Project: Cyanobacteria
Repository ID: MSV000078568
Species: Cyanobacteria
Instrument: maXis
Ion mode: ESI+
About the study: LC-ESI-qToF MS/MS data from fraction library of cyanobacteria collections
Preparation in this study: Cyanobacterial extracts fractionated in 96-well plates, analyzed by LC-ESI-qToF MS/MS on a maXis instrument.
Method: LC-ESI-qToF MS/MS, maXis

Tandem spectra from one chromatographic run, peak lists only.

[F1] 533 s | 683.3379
strong (>30%): 681.2892 580.2648 663.2825 517.2203
medium (5-30%): 665.2609 605.2440 564.2629 563.2654 518.2280 579.2575 581.2713 647.2420 533.2079 463.2079 590.2412 664.2812 560.2367 506.1988 606.2401 666.2571 478.2325 575.2651 595.2872 589.2386 479.2086 462.2410 299.2491 648.2541 434.2459 478.1876 489.1924 532.2648 535.2639 561.2396 396.1234 409.1023

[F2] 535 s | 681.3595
strong (>30%): 663.2815 563.2646 517.2238 580.2653 479.2040
medium (5-30%): 664.2829 564.2666 480.2108 589.2462 590.2464 607.2541 535.2699 463.2378 518.2228 433.2362 579.2533 462.2427 591.2570 619.2767 421.2091 436.2233 466.1952 506.1930 546.2874 552.2410 609.2575 489.2259 605.2386 605.2831 353.3053 515.2033 677.4211 435.2126 478.2375 521.2518 536.2722

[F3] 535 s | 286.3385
strong (>30%): 284.2943
medium (5-30%): 220.9326 143.0871 184.8960 194.9309 263.9343 201.8642 268.2901 228.2258

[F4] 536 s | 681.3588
strong (>30%): 663.2759 580.2593 664.2836 563.2506 589.2430 517.2166 226.9509 479.2033 435.2196 619.3947 480.2057
medium (5-30%): 581.2776 607.2565 603.2559 550.6809 679.4108 516.2234 518.2230 536.2725 285.2120 434.2094 523.8461 561.2413 677.4478 228.9535 421.0963 594.2858 299.0729 488.2033 535.2805 590.2486 636.2715 430.4446 519.2138 679.3353 451.2225

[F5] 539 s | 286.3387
strong (>30%): 220.9361 284.2992
medium (5-30%): 241.0462 269.2943 221.1067 245.0820 268.3036 244.9917 218.9374 284.1342 96.9205 157.1244 248.2601 267.0818

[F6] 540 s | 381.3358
strong (>30%): 198.9624 330.2566 341.2007 122.0980 145.9402 365.3714 197.9505 338.3473 226.9494 331.2227 191.8783 341.7338 127.1105 90.9868 109.1007 156.0064 264.9268 355.2385 331.1974

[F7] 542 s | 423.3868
strong (>30%): 421.2286 251.1176 343.1290 288.9298 313.2073 314.1783 297.1964 283.8823 288.8791 354.2264 226.9463 321.1466 371.7885 421.3527

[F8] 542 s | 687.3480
strong (>30%): 381.3016 332.2935 90.9772 450.6512 619.2844 333.2862 639.2184 641.2322 676.7741 553.1993 685.7742 642.2331 562.8535 257.8753 630.2455 459.8380 343.1953 552.9794 630.1956 657.8394 263.1194 381.2163 272.2011 278.8959 293.8581 382.3010 468.2904 522.5798 573.0911 613.2459 383.2937 573.2673 675.4186 338.2043 659.7749 670.2961

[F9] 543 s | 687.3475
strong (>30%): 381.3000 685.4302 641.2288 226.9511 353.2965 654.7453 553.6955 614.2616 684.4826 354.3126 99.0455 489.2739 553.2181 221.9741 354.1853 568.5038 310.9174 558.2369 511.1806
medium (5-30%): 511.3380 158.9572 472.3552 550.2830 521.3116 257.2112 333.2919 524.0546 537.1718 547.3138 263.1166 471.8450 613.2424 362.9222 379.2105 412.2881 481.8686

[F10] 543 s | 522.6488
strong (>30%): 414.9527 449.2753 305.9146 159.1107 465.1740 360.1717 167.1097 214.0714 252.0992 519.3464 270.3134

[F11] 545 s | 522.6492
strong (>30%): 270.3162 520.5787 385.1194 320.1885 365.1282 117.0635 184.8848 269.0526 246.9200 519.3152 519.8413 272.8518 149.0964 158.9704 286.1870 447.2369 175.0996 408.7670 507.3555 243.1731 286.3082 295.1970 461.3117 372.1766 486.3521 498.5960 277.1876 464.2951 483.3072
medium (5-30%): 218.1461 284.0570 485.3497 320.8616

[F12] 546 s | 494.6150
strong (>30%): 294.9443 491.3632 226.9507 424.8919 240.9104 430.9276 288.9275 442.1895 440.3254 474.3083 291.1635 385.2798 147.1181 173.1542 399.8218 482.8397 243.2850 270.3247 286.3085 147.0795 472.4598 271.3268 292.9128 301.1755 457.2441 459.9370 489.2220 241.0031 355.9406 356.9135 367.8520 382.3017 220.9293

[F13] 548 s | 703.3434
strong (>30%): 615.2532 616.2607 613.2309 617.2656 494.5696 700.4785 612.2398 601.2411
medium (5-30%): 515.1980 226.9503 587.2661 643.2563 584.2255 612.0780 231.0992 593.2698 516.1740 338.1137 367.1466 526.1852 504.2776 228.9566 316.8758 388.2579 611.2169 226.8810 341.2087 294.9411 540.2089 557.1013 583.2688 619.7714 289.1843 530.2094 587.2241 510.2376

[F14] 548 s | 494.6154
strong (>30%): 226.9511 158.9681 288.9238 449.8840 185.1367 271.3195 458.2448 153.0535 476.3823 481.2673 282.8749 385.2293 454.7801 341.0433 450.3272 491.8180 107.0818 323.2224 356.9025

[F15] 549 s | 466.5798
strong (>30%): 353.2996 189.1271 162.9160 242.2809 137.0636 177.0908 342.0364 462.1764 214.2614 297.7672 278.2393 194.9379 243.2885 249.1423 330.1201 441.7766 241.2475 226.9471 464.3991 427.3547 242.9658 359.2484 231.1568 464.0690 445.3573

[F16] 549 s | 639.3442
strong (>30%): 552.2734 535.2712 537.2506 536.2709 579.2647 466.2372 507.2770 621.2690 452.2159 595.2964 480.2425
medium (5-30%): 465.2335 494.2659 451.2177 421.2396 508.2685 462.2421 422.2399 503.2429 504.2541 453.2203 495.2573 467.2342 492.2106 622.2660 551.9197 606.3277 269.2328 553.2750 450.2811 465.1541 593.2663 592.2269 491.2184 492.2641 547.2306

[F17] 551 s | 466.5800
strong (>30%): 215.2585 375.3238 330.9013 353.3069 298.8564 249.0417 312.1370 329.1230 465.0638 245.9740 211.1476 445.3729 430.9199 197.0953 385.1591 214.2497 313.0411

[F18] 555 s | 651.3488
strong (>30%): 633.2695 573.2513 634.2728 574.2530
medium (5-30%): 601.2437 487.2104 602.2515 437.2148 605.2424 226.9484 649.4560 499.2130 501.2225 556.2070 517.2175 563.2681 575.2622 573.3189 595.4317 619.2538 635.2805 490.2463 571.5290 518.2288 529.2322 447.8124 556.2399 415.2439 435.2201 473.1990 498.2216 314.1743 592.2572 143.0840 453.2096 595.2979

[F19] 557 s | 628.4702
strong (>30%): 625.2918
medium (5-30%): 626.2937 547.2585 575.2519 429.2421 548.2636 608.2818 423.2453 576.2574 460.2264 607.2812 624.2879 226.9563 566.2786 149.1105 430.2433 479.2350 546.2631 264.1334 461.2230 220.9433 609.2814 211.1113 278.9486 288.9260 358.2366 208.1278 213.0882 459.2230 606.2781
weak (<5%): 474.2547 626.4225 545.2500 225.1271 239.1863 267.1688

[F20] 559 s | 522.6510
strong (>30%): 520.5740 214.1527 129.0740 463.3081 165.1296 338.9762 388.8528 270.3120 242.9180 386.8499 450.3336 318.8999 388.2365 312.1706 327.6754 271.3183 489.2905
medium (5-30%): 218.1249 401.1462 192.9431 505.7284 341.2181 437.1729 484.3736 143.0887 278.9186 320.8607 519.2682 451.8338 453.1755 485.3638 504.4182 385.1721

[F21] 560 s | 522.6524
strong (>30%): 490.8005 184.8866 153.0624 212.2086 420.7102 143.0861 375.3290 107.0873 265.0909 271.3165 116.8865 402.7013 455.7621 173.1532 321.1703 193.0948 437.7632 97.0964 365.2025 133.0853 272.3151 320.6606 226.9552 227.9627 310.2185 388.8497 449.2737 506.4437 519.5757 520.8328 481.3211 362.9209 481.3647 519.3392 520.6194

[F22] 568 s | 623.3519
strong (>30%): 620.4094 545.2580 620.9070
medium (5-30%): 546.2532 574.2493 226.9495 430.9221 459.2188 605.2797 621.4122 244.9256 620.2792 288.1723 462.2041 408.2231 485.2228 504.2326 564.2615 215.0504 594.5117 421.1111 563.2964 619.3925 476.2220 560.2248 620.5369 251.1330 343.0106 390.2466 409.2247 535.0287 591.2542 605.2324 614.2532 239.9162 422.2552

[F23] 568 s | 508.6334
strong (>30%): 226.9500 231.1467 325.0444 371.1783 505.4826 255.2838 485.1843 505.4110 270.3135 393.2158 483.1704 504.1683 235.1295 287.9592 387.7703 227.9512 402.1314 256.2129 471.5289 310.9100 439.1473 289.1594 416.8673 432.2490 506.5561

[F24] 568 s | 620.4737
strong (>30%): 573.2426 545.2502 605.2772 618.4210 617.9343 546.2551 606.2832 592.2582
medium (5-30%): 158.9643 361.3352 372.8899 610.4423 485.8069 514.2312 534.2696 601.5182 535.3187 282.9038 407.3150 459.2231 615.5508 617.6111 309.1303 564.2791 311.2964 482.8512 518.3712 565.2674 618.7736 520.1666 216.9194 267.2892 468.3586 547.2627 480.2968 617.4160

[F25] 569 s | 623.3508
strong (>30%): 620.4102 620.9113 621.4169 545.2599
medium (5-30%): 546.2559 573.2526 547.2579 362.9285 505.2273 489.2201 606.2769 226.9478 503.2334 503.2793 605.2744 614.3416 250.1941 459.6621 577.0693 237.1136 116.0535 240.1535 447.1808 533.4326 620.0577 620.7695 267.1817 484.9518 574.2498 216.9188 340.3439 400.8992 445.1886 480.5539 514.5771 242.9211

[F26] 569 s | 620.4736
strong (>30%): 545.2552 605.2739 606.2816 226.9527 546.2550
medium (5-30%): 573.2426 307.1602 535.2686 618.4763 249.2289 472.9252 503.2464 405.3295 617.3339 577.2727 617.4331 474.7486 577.4088 546.1775 606.1138 618.3477 562.2954 585.2812 610.4420 283.2652 587.2131 423.2736 592.2479 221.1207 414.8789 485.9864 547.2661 138.0874 174.1577 383.1916 617.9247

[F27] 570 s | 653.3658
strong (>30%): 566.2875 549.2837 503.2434 635.2852 521.2914 465.2269 567.2873 593.2729 550.2867 422.2441 522.2934 575.2624 466.2330 407.2227 421.2363 594.2775 576.2669 551.2644
medium (5-30%): 492.2138 504.2444 636.2838 565.2792 451.2107 607.2885 609.3092 448.2596 452.2189 467.2356 475.2440 577.2731 505.2434 568.2997 552.2705 493.2187 537.2492 450.2782

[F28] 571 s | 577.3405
strong (>30%): 549.2844 449.2325
medium (5-30%): 461.1877 551.2927 226.9484 522.2449 462.2177 421.2353 521.2498 475.2107 574.4326 419.2153 197.1275 347.0901 550.2886 575.6544 312.1946 503.2403 520.2744 304.8903 441.8817 550.3486 475.2462 545.7953 260.8962 295.1989 450.2357 504.2495 523.2695 178.1122 523.8750 158.9621 238.9059 439.1463 451.4270 483.3442

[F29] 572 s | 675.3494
strong (>30%): 549.2842
medium (5-30%): 550.2876 616.2618 571.2650 543.2723 498.1980 617.2654 497.2278 504.2439 599.2604 521.2898 503.2459 631.2864 421.2367 499.2014 422.2399 521.2566
weak (<5%): 572.2693 551.2904 600.2632 613.4467 632.2820 544.2749 475.2442 481.2392 601.2394 479.2195 529.2614 477.2534 584.2349 588.2701 515.2220 552.2844 566.2809 429.2031 570.2147

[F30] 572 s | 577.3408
strong (>30%): 549.2851 550.2880 521.2537 433.2028 521.2881 503.2458
medium (5-30%): 421.2391 522.2911 449.2378 447.2148 420.2335 448.2171 493.2541 487.2121 461.1991 476.2122 522.2597 520.2509 532.2435 434.2061 534.2432 419.1901 531.2369 505.2580 550.3511 504.2450 573.4608 475.2170 224.9715 265.1558 541.3514 475.5547 303.8906 380.1707 423.3099 199.1231

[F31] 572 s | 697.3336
strong (>30%): 637.2369 638.2465 621.2382 571.2647 523.2014 599.2640
medium (5-30%): 615.2534 639.2401 305.9370 547.2055 297.1303 619.5151 679.2846 594.2534 294.9530 573.3035 416.8625 424.8877 579.2166 639.4678 252.9172 637.4352 210.0721 521.1508 600.3074 694.9520 405.9019 693.4894 451.1947 520.1838 562.8563 158.9609 531.2167 560.8613 565.2571 566.3075

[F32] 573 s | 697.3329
strong (>30%): 637.2375 638.2433
medium (5-30%): 226.9527 430.9135 599.2618 606.4128 695.4591 421.1245 555.2735 580.2524 639.2439 581.2114 143.0816 125.0994 235.0227 621.2534 280.1262 362.9273 261.1410 292.9101 615.8864 664.9406 187.1148 550.2400 648.7047 676.2761 339.2950 640.2756 251.2023 422.3369 638.0157 291.0844 565.1206 415.0938 336.9206 547.2617

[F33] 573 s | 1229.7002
strong (>30%): 653.2966 654.3008
medium (5-30%): 655.3019 635.2851
weak (<5%): 594.2751 656.3046 577.2808 610.3085 566.2855 657.3040 550.2936 549.2914 697.2643 571.2863 567.2963 422.1038 469.7547 492.2439 575.2594 609.3575 989.3992 242.9304 636.2961 864.8015 447.9091 523.0339 530.7936 294.9432 636.4787 974.8146 651.9165 466.2509 565.2909 576.2644 650.5456 226.9678

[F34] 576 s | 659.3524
strong (>30%): 599.2619 641.2690 600.2682 627.2535
medium (5-30%): 628.2563 619.2833 537.2220 642.2815 615.2877 657.3112 609.2453 656.3080 538.2236 655.3060 569.3050 510.2435 601.2778 583.2676 584.2698 620.2935 629.2560 527.2059 643.2839 526.2104 541.2303 341.2146 362.8761 611.2339 637.3274 540.2132 398.8979 600.4622 511.2337 539.2070 616.3062 657.6801

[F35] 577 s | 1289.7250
strong (>30%): 659.2845 660.2871
medium (5-30%): 653.2962 654.2989 637.2999 638.3016
weak (<5%): 619.2848 639.3117 635.2919 627.2604 655.3047 661.3040 593.2820 609.3086 653.2258 636.2891 661.1852 404.2208 620.2956 583.2663 1058.9297 158.9700 1068.7942 549.2930 558.8661 567.1422 704.2578 615.4421 652.8008 637.9001 676.2607 1219.1769 1221.0743 567.2795 649.2420 1026.7651

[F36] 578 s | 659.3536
strong (>30%): 599.2635 600.2664 627.2571 641.2722 537.2246
medium (5-30%): 601.2709 628.2597 609.2482 642.2742 583.2670 541.2204 619.2947 540.2100 615.2968 527.2040 499.2102 483.2155 538.2269 539.2079 500.2117 526.1962 610.2495 587.2603 584.2711 643.2761 508.1883 498.2058 521.1837 482.2055 629.2625 555.2708 522.2021 571.2297 509.1916 511.2448
weak (<5%): 487.2116

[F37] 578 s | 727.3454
strong (>30%): 659.2845 621.2438 660.2869 681.2636
medium (5-30%): 622.2463 661.2931 599.2612 651.2546 641.2677 600.2711 601.2694 627.2542 649.3947 628.2536 537.2476 583.2691 623.2593 538.2225 662.2837
weak (<5%): 244.1385 619.8436 629.2714 158.9601 332.2007 520.0899 623.0862 682.2784 533.4976 620.6365 609.2782 684.2869 685.2840 724.5466 617.3050 510.2354 539.2080

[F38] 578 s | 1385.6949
strong (>30%): 659.2825 703.2466 643.2256 660.2846 644.2305 704.2510
medium (5-30%): 645.2275 705.2627 681.2687 621.2488 637.3079 1340.5441 661.2997 749.2510 706.2610 627.2267 1339.5338 629.2784 620.3292 622.2512 623.2568 629.3313 636.8458 663.3209 671.2106 629.2065 687.2334 755.5109 623.3608 660.3673 674.2345 731.3752 653.3118 829.1916 585.2242
weak (<5%): 765.2332

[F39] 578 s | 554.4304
strong (>30%): 506.5751 226.9521 524.8699 232.1310 330.1404 552.9235 271.0204 182.0788 534.2562 489.9868 161.0995 204.1341 400.2944 177.1060 287.2377 551.6276 198.0594 430.8976 445.3991 471.3694 552.3943 401.3011 489.7578

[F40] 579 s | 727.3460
strong (>30%): 659.2820 660.2846 621.2453 622.2473
medium (5-30%): 681.2653 661.2938 627.2540 599.2600 623.2521 601.2686 537.2174 660.4133 585.2485 651.2538 660.8192 682.3303 309.1691 682.2656 600.2711 637.9412 300.2915 615.2876 659.4476 683.2686 320.8755 483.2253 641.2740 599.3395 356.0899 583.2811 625.6234 598.2830 605.4243 632.6002 660.0084 301.0678
